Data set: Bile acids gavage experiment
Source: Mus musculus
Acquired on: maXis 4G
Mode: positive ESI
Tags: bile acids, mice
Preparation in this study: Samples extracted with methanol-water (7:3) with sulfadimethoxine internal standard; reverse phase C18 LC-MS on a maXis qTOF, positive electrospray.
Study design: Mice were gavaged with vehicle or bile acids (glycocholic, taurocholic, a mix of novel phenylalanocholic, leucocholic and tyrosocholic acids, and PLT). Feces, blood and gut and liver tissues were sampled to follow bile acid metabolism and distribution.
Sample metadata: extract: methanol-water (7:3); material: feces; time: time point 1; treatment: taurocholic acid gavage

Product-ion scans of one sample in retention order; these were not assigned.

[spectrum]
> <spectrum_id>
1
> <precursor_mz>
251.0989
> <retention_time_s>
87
|m/z|rel_int|
|---:|---:|
|72.941|86|
|84.083|89|
|116.932|110|
|123.094|139|
|130.072|108|
|135.093|77|
|137.049|124|
|198.931|349|
|200.941|80|
|204.100|81|
|208.930|85|
|228.053|86|
|234.951|999|
|235.949|110|

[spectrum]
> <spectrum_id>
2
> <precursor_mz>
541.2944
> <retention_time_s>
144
|m/z|rel_int|
|---:|---:|
|116.072|73|
|139.091|248|
|165.103|203|
|181.099|112|
|183.111|95|
|208.111|70|
|212.103|86|
|213.124|999|
|214.132|75|
|311.169|92|
|312.155|156|
|323.174|104|
|329.183|133|
|541.301|120|

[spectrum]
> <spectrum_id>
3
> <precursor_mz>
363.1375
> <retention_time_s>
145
|m/z|rel_int|
|---:|---:|
|84.085|144|
|86.041|279|
|113.073|165|
|132.083|119|
|144.085|124|
|148.041|214|
|150.054|207|
|176.068|123|
|219.078|165|
|232.108|194|
|260.103|436|
|278.111|504|
|279.111|134|
|304.091|999|

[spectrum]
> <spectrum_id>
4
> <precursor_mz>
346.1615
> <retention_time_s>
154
|m/z|rel_int|
|---:|---:|
|132.048|55|
|165.078|54|
|166.067|71|
|167.075|62|
|184.078|149|
|185.083|339|
|186.092|432|
|198.091|98|
|208.101|56|
|246.115|99|
|284.127|522|
|285.136|999|
|286.138|266|
|346.165|253|

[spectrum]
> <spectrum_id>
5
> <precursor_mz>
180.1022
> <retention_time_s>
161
|m/z|rel_int|
|---:|---:|
|77.046|279|
|91.061|124|
|93.071|78|
|94.077|46|
|102.054|52|
|103.058|999|
|104.052|57|
|105.039|92|
|105.063|61|
|119.053|45|
|119.078|101|
|120.085|409|
|130.071|89|
|174.987|66|

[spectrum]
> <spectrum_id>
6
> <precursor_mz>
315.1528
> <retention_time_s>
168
|m/z|rel_int|
|---:|---:|
|84.086|148|
|134.099|999|
|135.105|194|
|136.079|54|
|154.129|65|
|162.057|119|
|181.134|77|
|199.152|66|
|200.126|59|
|217.154|75|
|243.044|67|
|252.041|48|
|285.138|44|
|295.048|50|

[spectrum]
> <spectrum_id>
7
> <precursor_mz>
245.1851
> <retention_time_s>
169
|m/z|rel_int|
|---:|---:|
|116.054|469|
|134.062|270|
|144.046|355|
|146.063|192|
|162.058|999|
|164.072|165|
|200.001|227|
|202.018|184|
|210.045|198|
|218.013|213|
|220.031|221|
|228.018|180|
|236.023|288|
|238.037|424|

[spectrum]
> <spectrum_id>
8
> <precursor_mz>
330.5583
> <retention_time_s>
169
|m/z|rel_int|
|---:|---:|
|162.057|999|
|163.061|115|
|164.072|55|
|208.061|320|
|220.028|50|
|236.023|49|
|238.038|127|
|246.006|124|
|254.034|117|
|256.050|127|
|264.017|131|
|282.028|500|
|283.028|54|
|300.036|232|

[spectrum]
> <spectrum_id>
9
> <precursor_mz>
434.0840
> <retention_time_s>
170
|m/z|rel_int|
|---:|---:|
|162.057|393|
|163.058|47|
|164.072|45|
|208.061|754|
|209.061|89|
|230.043|999|
|244.165|54|
|246.005|60|
|264.021|48|
|282.026|222|
|300.036|94|
|427.078|35|

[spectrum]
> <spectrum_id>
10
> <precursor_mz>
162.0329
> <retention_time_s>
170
|m/z|rel_int|
|---:|---:|
|89.044|489|
|90.044|105|
|105.064|78|
|107.053|67|
|115.046|83|
|116.053|999|
|117.060|262|
|132.049|67|
|133.056|73|
|134.065|523|
|135.063|83|
|143.037|194|
|144.049|627|
|146.066|134|

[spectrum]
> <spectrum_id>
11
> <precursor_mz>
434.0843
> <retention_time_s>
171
|m/z|rel_int|
|---:|---:|
|136.078|54|
|138.055|40|
|162.058|449|
|163.043|39|
|163.058|55|
|185.129|45|
|190.049|102|
|200.036|44|
|208.060|377|
|225.073|50|
|230.042|999|
|264.014|42|
|282.026|221|
|304.091|58|

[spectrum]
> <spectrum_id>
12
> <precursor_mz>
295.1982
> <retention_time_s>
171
|m/z|rel_int|
|---:|---:|
|84.086|233|
|100.080|95|
|107.053|999|
|130.129|104|
|131.051|138|
|136.078|99|
|162.052|154|
|176.105|112|
|203.083|108|
|206.119|264|
|207.118|105|
|236.029|103|
|254.031|114|
|278.172|165|

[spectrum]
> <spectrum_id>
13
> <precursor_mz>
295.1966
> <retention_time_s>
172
|m/z|rel_int|
|---:|---:|
|84.085|135|
|91.060|111|
|107.054|999|
|108.055|103|
|136.054|111|
|150.092|70|
|162.026|75|
|162.055|79|
|186.064|73|
|206.118|207|
|207.126|108|
|208.035|98|
|226.044|91|
|278.176|132|

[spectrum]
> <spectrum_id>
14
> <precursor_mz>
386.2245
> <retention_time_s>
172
|m/z|rel_int|
|---:|---:|
|86.101|175|
|110.074|187|
|120.084|163|
|130.090|160|
|147.116|156|
|156.079|297|
|162.057|159|
|175.123|197|
|201.123|218|
|244.166|318|
|338.208|265|
|340.224|218|
|384.217|294|
|386.230|999|

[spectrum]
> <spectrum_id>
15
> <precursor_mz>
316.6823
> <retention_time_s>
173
|m/z|rel_int|
|---:|---:|
|84.085|215|
|110.073|275|
|116.075|402|
|120.080|227|
|134.098|202|
|136.066|223|
|136.081|245|
|150.092|260|
|162.056|205|
|180.102|459|
|188.071|216|
|211.153|230|
|215.139|364|
|239.148|999|

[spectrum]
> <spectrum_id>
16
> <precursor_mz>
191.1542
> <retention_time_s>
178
|m/z|rel_int|
|---:|---:|
|77.049|56|
|91.060|58|
|106.065|54|
|109.086|109|
|113.967|57|
|121.080|67|
|130.077|54|
|135.095|110|
|149.110|577|
|150.116|221|
|161.109|80|
|165.037|56|
|175.130|118|
|191.154|999|

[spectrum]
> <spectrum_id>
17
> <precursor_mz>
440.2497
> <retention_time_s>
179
|m/z|rel_int|
|---:|---:|
|84.083|133|
|107.053|228|
|136.073|145|
|147.047|210|
|177.056|136|
|206.115|138|
|246.113|330|
|253.084|296|
|352.150|999|
|353.160|294|
|369.179|467|
|370.187|193|
|423.229|370|
|440.254|373|

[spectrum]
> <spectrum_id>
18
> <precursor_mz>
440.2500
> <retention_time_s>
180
|m/z|rel_int|
|---:|---:|
|107.052|249|
|110.076|178|
|112.116|287|
|121.034|149|
|147.046|160|
|182.091|136|
|204.108|222|
|246.114|476|
|253.085|539|
|352.154|999|
|353.155|225|
|369.177|713|
|423.229|489|
|440.254|301|

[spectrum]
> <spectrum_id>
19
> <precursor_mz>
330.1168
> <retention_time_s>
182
|m/z|rel_int|
|---:|---:|
|104.053|77|
|105.060|280|
|106.066|48|
|120.046|61|
|120.086|115|
|130.068|58|
|132.048|999|
|133.054|85|
|134.065|52|
|137.049|157|
|146.062|78|
|216.114|78|
|244.107|134|
|330.120|120|

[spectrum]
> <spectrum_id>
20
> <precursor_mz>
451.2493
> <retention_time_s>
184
|m/z|rel_int|
|---:|---:|
|86.101|202|
|143.124|102|
|147.115|281|
|157.136|999|
|185.129|380|
|215.141|295|
|240.099|270|
|243.134|112|
|258.109|186|
|258.146|117|
|276.160|177|
|311.136|158|
|329.146|162|
|389.238|161|

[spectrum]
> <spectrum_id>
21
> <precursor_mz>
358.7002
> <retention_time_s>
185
|m/z|rel_int|
|---:|---:|
|110.077|90|
|129.104|151|
|147.115|137|
|181.101|112|
|187.111|96|
|197.130|165|
|215.140|107|
|216.117|93|
|217.135|467|
|227.100|89|
|244.165|999|
|245.131|282|
|245.169|109|
|355.198|199|

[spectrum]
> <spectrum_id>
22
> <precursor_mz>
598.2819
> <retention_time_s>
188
|m/z|rel_int|
|---:|---:|
|110.074|146|
|120.087|76|
|147.081|119|
|156.078|999|
|157.084|173|
|177.057|608|
|227.109|70|
|250.144|186|
|267.173|190|
|268.175|92|
|293.159|77|
|307.143|71|
|313.161|84|
|443.220|80|

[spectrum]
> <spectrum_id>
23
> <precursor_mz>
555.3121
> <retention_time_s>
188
|m/z|rel_int|
|---:|---:|
|100.080|999|
|110.080|155|
|155.121|225|
|171.152|280|
|185.075|110|
|206.120|213|
|213.120|152|
|277.189|187|
|322.130|128|
|421.209|237|
|439.226|126|
|537.308|897|
|538.311|313|
|555.315|826|

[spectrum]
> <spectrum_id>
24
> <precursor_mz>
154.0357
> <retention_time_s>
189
|m/z|rel_int|
|---:|---:|
|83.067|69|
|96.050|71|
|117.056|52|
|118.059|82|
|118.078|69|
|119.072|56|
|121.056|58|
|128.052|999|
|129.056|116|
|130.067|94|
|132.048|57|
|145.054|168|
|146.062|779|
|147.064|98|

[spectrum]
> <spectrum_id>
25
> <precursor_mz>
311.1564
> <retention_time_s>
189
|m/z|rel_int|
|---:|---:|
|110.076|157|
|120.084|129|
|130.089|119|
|136.043|999|
|136.079|146|
|146.062|621|
|156.091|123|
|162.060|159|
|168.089|101|
|194.004|113|
|209.027|142|
|220.033|97|
|223.103|97|
|238.039|224|

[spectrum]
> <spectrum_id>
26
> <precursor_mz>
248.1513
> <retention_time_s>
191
|m/z|rel_int|
|---:|---:|
|84.086|126|
|91.060|128|
|103.058|106|
|107.053|175|
|112.116|133|
|113.074|214|
|119.051|100|
|131.051|108|
|155.120|565|
|207.080|121|
|210.069|145|
|225.091|999|
|226.092|190|
|238.039|154|

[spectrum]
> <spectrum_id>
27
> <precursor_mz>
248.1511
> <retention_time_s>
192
|m/z|rel_int|
|---:|---:|
|91.060|156|
|104.065|156|
|107.053|926|
|112.116|343|
|113.074|224|
|120.062|292|
|121.068|182|
|155.120|882|
|179.087|178|
|206.118|253|
|207.084|194|
|210.067|190|
|225.090|999|
|226.094|299|

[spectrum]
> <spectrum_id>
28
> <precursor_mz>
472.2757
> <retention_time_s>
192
|m/z|rel_int|
|---:|---:|
|123.047|191|
|129.105|163|
|146.064|243|
|148.009|146|
|165.058|367|
|175.121|214|
|192.064|138|
|206.116|175|
|221.132|126|
|222.113|999|
|223.119|238|
|235.148|150|
|236.129|777|
|457.236|288|

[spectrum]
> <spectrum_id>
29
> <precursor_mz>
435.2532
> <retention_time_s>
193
|m/z|rel_int|
|---:|---:|
|116.073|141|
|130.071|139|
|130.092|179|
|136.077|238|
|185.132|156|
|185.166|285|
|187.076|136|
|199.107|149|
|227.105|226|
|272.178|135|
|317.101|144|
|318.177|150|
|340.183|150|
|433.275|999|

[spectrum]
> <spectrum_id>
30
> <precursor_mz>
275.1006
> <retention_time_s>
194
|m/z|rel_int|
|---:|---:|
|115.056|210|
|118.070|161|
|128.064|197|
|129.072|288|
|130.069|177|
|155.075|215|
|156.082|715|
|167.075|188|
|168.082|168|
|183.092|174|
|184.007|146|
|184.076|999|
|209.105|232|
|234.951|237|

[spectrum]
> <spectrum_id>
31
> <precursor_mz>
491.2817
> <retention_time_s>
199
|m/z|rel_int|
|---:|---:|
|86.100|118|
|110.076|136|
|116.079|131|
|137.060|142|
|185.168|150|
|197.126|135|
|222.112|136|
|236.128|231|
|237.131|129|
|244.126|119|
|251.072|144|
|265.084|268|
|279.134|999|
|280.137|323|

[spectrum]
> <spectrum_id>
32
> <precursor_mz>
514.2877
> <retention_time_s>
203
|m/z|rel_int|
|---:|---:|
|201.126|107|
|206.120|197|
|223.144|95|
|275.133|125|
|277.158|109|
|277.190|529|
|278.136|158|
|278.193|138|
|293.147|105|
|294.214|457|
|295.218|103|
|496.276|245|
|497.284|118|
|514.289|999|

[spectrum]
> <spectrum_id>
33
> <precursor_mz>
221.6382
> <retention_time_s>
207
|m/z|rel_int|
|---:|---:|
|100.080|36|
|107.053|999|
|108.057|118|
|121.068|32|
|206.119|213|
|207.119|45|

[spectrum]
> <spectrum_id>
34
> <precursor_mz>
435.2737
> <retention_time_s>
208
|m/z|rel_int|
|---:|---:|
|112.080|92|
|116.074|69|
|155.081|85|
|187.145|999|
|188.147|70|
|204.131|123|
|215.140|335|
|225.161|343|
|226.118|467|
|253.153|74|
|311.206|149|
|315.147|79|
|317.219|92|
|339.204|145|

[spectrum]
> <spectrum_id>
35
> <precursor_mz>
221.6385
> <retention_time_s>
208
|m/z|rel_int|
|---:|---:|
|107.053|486|
|108.051|50|
|121.070|41|
|134.062|233|
|144.047|124|
|148.044|62|
|162.057|999|
|163.061|39|
|167.082|48|
|176.984|71|
|206.117|147|
|207.120|79|

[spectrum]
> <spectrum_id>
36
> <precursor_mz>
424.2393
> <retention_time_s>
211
|m/z|rel_int|
|---:|---:|
|82.070|83|
|86.101|140|
|97.071|85|
|100.080|551|
|118.090|999|
|120.084|79|
|128.073|152|
|159.096|162|
|188.074|73|
|211.153|76|
|213.127|80|
|213.164|96|
|215.139|79|
|231.169|170|

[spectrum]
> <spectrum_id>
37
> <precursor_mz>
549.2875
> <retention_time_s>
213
|m/z|rel_int|
|---:|---:|
|116.075|178|
|120.082|112|
|146.084|91|
|207.114|43|
|215.138|48|
|223.143|999|
|224.146|97|
|241.149|48|
|251.137|432|
|252.137|52|
|259.166|78|
|263.140|247|
|264.140|47|
|398.204|50|

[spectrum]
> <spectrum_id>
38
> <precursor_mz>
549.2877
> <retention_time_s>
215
|m/z|rel_int|
|---:|---:|
|100.080|162|
|116.074|333|
|120.084|444|
|146.085|191|
|206.115|257|
|207.115|212|
|215.145|172|
|223.143|999|
|224.145|230|
|245.136|182|
|251.139|733|
|259.167|434|
|263.141|226|
|287.156|182|

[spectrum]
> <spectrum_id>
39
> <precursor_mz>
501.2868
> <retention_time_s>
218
|m/z|rel_int|
|---:|---:|
|101.076|164|
|120.085|164|
|132.070|648|
|177.057|289|
|186.126|145|
|187.140|166|
|188.072|161|
|229.113|212|
|236.127|315|
|245.150|999|
|246.155|192|
|250.143|156|
|273.140|298|
|485.262|166|

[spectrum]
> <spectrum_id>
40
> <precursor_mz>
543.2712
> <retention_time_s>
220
|m/z|rel_int|
|---:|---:|
|120.083|229|
|136.075|187|
|156.078|140|
|180.103|171|
|187.144|145|
|197.126|155|
|206.122|194|
|248.089|161|
|255.134|400|
|356.192|146|
|402.197|709|
|403.201|186|
|499.250|999|
|500.255|447|

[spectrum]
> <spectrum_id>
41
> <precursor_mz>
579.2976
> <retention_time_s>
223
|m/z|rel_int|
|---:|---:|
|116.075|642|
|120.084|580|
|130.089|296|
|176.092|999|
|177.096|172|
|180.102|150|
|183.147|171|
|203.099|153|
|236.129|199|
|253.155|414|
|254.150|177|
|263.136|302|
|289.175|664|
|293.075|173|

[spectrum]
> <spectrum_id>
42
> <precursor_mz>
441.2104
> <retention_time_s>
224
|m/z|rel_int|
|---:|---:|
|86.101|98|
|98.064|122|
|115.089|164|
|120.084|190|
|157.109|262|
|180.102|117|
|206.114|183|
|225.089|999|
|226.092|186|
|265.082|100|
|267.097|285|
|283.093|89|
|285.112|268|
|441.210|542|

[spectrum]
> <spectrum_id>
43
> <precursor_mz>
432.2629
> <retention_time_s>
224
|m/z|rel_int|
|---:|---:|
|86.101|305|
|136.078|999|
|147.115|372|
|187.113|241|
|215.104|482|
|216.121|671|
|249.157|633|
|260.196|429|
|279.096|563|
|311.199|209|
|328.187|439|
|373.278|212|
|378.166|559|
|430.238|237|

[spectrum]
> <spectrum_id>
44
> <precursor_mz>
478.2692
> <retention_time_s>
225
|m/z|rel_int|
|---:|---:|
|101.075|31|
|116.074|172|
|120.084|274|
|121.088|39|
|142.125|68|
|187.145|999|
|188.148|114|
|215.139|186|
|263.139|189|

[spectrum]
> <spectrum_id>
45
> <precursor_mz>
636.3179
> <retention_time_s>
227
|m/z|rel_int|
|---:|---:|
|236.112|134|
|263.139|999|
|295.162|169|
|323.158|274|
|341.169|204|
|349.194|158|
|359.175|193|
|377.190|295|
|440.215|160|
|470.224|257|
|524.259|286|
|555.279|150|
|585.286|206|
|621.314|243|

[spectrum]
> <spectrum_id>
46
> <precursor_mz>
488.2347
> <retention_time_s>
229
|m/z|rel_int|
|---:|---:|
|108.048|206|
|120.084|199|
|122.064|247|
|124.043|50|
|126.058|118|
|138.058|355|
|148.040|57|
|166.051|999|
|167.056|119|
|217.133|191|
|251.138|60|
|280.130|63|
|295.162|110|
|377.177|52|

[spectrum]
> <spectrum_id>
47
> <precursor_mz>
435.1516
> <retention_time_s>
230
|m/z|rel_int|
|---:|---:|
|104.055|46|
|116.072|63|
|120.087|177|
|130.087|65|
|162.091|52|
|180.103|97|
|188.073|51|
|255.136|51|
|294.182|46|
|305.091|382|
|306.098|140|
|361.076|71|
|417.140|154|
|435.155|999|

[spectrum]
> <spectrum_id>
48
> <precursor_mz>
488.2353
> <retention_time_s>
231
|m/z|rel_int|
|---:|---:|
|108.049|132|
|116.075|145|
|120.086|127|
|122.062|263|
|126.057|170|
|138.057|270|
|148.044|109|
|166.051|999|
|167.059|145|
|180.099|222|
|181.101|129|
|199.146|186|
|217.134|240|
|227.094|129|

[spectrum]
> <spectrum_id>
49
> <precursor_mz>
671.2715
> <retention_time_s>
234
|m/z|rel_int|
|---:|---:|
|116.076|174|
|120.083|196|
|180.105|252|
|182.085|129|
|187.070|113|
|215.135|151|
|263.142|146|
|277.192|106|
|343.162|999|
|344.167|375|
|373.101|108|
|466.230|197|
|546.180|102|
|671.271|547|

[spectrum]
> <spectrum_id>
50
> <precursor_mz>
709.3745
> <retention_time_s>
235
|m/z|rel_int|
|---:|---:|
|89.110|55|
|116.074|54|
|147.115|51|
|180.104|72|
|182.086|69|
|250.142|216|
|267.169|329|
|365.205|53|
|415.228|120|
|426.186|61|
|443.221|168|
|444.226|47|
|691.382|65|
|709.378|999|

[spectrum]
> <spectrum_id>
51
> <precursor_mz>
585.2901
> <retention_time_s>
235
|m/z|rel_int|
|---:|---:|
|116.074|40|
|120.084|69|
|122.063|80|
|126.059|52|
|138.058|127|
|166.051|999|
|167.054|90|
|181.098|44|
|251.137|44|
|263.139|57|
|295.165|236|
|296.168|40|
|541.260|52|
|585.291|167|

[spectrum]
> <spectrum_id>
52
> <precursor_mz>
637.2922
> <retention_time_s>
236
|m/z|rel_int|
|---:|---:|
|116.074|635|
|120.083|544|
|187.149|334|
|206.118|280|
|221.132|214|
|236.113|183|
|244.079|257|
|263.139|967|
|264.142|179|
|265.146|219|
|294.217|196|
|301.157|202|
|329.152|999|
|357.148|648|

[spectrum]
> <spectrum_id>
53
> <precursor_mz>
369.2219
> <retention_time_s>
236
|m/z|rel_int|
|---:|---:|
|93.077|74|
|120.082|55|
|142.084|72|
|146.063|106|
|159.120|57|
|185.095|57|
|206.016|67|
|229.103|65|
|241.097|999|
|242.100|54|
|269.090|111|
|283.057|50|
|297.084|124|
|353.148|250|

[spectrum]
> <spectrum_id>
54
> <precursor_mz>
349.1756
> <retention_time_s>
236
|m/z|rel_int|
|---:|---:|
|102.042|370|
|113.064|152|
|114.040|174|
|131.066|170|
|132.053|338|
|142.088|999|
|148.085|114|
|149.077|947|
|159.062|297|
|184.099|120|
|202.090|113|
|219.111|117|
|261.127|176|
|331.164|160|

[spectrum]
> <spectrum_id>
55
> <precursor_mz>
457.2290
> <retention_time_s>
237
|m/z|rel_int|
|---:|---:|
|107.052|130|
|126.094|213|
|134.062|51|
|136.043|58|
|144.104|135|
|149.063|71|
|180.100|60|
|199.146|58|
|206.118|999|
|207.119|149|
|291.167|72|
|292.152|101|
|309.179|174|
|310.186|60|

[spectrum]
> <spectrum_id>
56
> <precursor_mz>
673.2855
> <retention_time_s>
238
|m/z|rel_int|
|---:|---:|
|180.103|70|
|343.166|342|
|344.171|999|
|345.176|223|
|468.243|57|
|469.253|229|
|470.256|80|
|511.287|232|
|548.206|297|
|549.205|82|
|553.297|275|
|554.302|79|
|637.326|47|
|673.292|814|

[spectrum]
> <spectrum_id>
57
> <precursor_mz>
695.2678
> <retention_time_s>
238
|m/z|rel_int|
|---:|---:|
|156.083|79|
|180.101|142|
|182.078|93|
|263.134|77|
|303.172|89|
|344.168|123|
|387.189|80|
|393.105|106|
|405.109|275|
|406.106|91|
|450.253|102|
|570.188|536|
|571.188|120|
|695.268|999|

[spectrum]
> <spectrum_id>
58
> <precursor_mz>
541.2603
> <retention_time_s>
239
|m/z|rel_int|
|---:|---:|
|108.050|69|
|120.085|111|
|138.059|85|
|144.105|218|
|166.051|325|
|180.104|184|
|233.128|63|
|251.139|999|
|252.139|154|
|252.169|146|
|273.129|120|
|279.131|114|
|444.210|70|
|541.258|366|

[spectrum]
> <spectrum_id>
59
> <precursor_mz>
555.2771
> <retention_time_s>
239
|m/z|rel_int|
|---:|---:|
|116.073|35|
|120.086|47|
|136.042|999|
|137.042|78|
|148.006|38|
|180.101|74|
|215.137|34|
|221.130|58|
|263.137|50|
|265.153|215|
|266.158|40|
|511.258|64|
|553.347|40|
|555.278|123|

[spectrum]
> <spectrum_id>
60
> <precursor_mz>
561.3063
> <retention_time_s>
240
|m/z|rel_int|
|---:|---:|
|120.084|999|
|177.104|294|
|207.114|692|
|217.099|300|
|235.103|378|
|263.138|223|
|264.136|183|
|274.116|916|
|282.178|203|
|292.127|549|
|293.135|196|
|303.170|207|
|411.203|495|
|448.213|223|
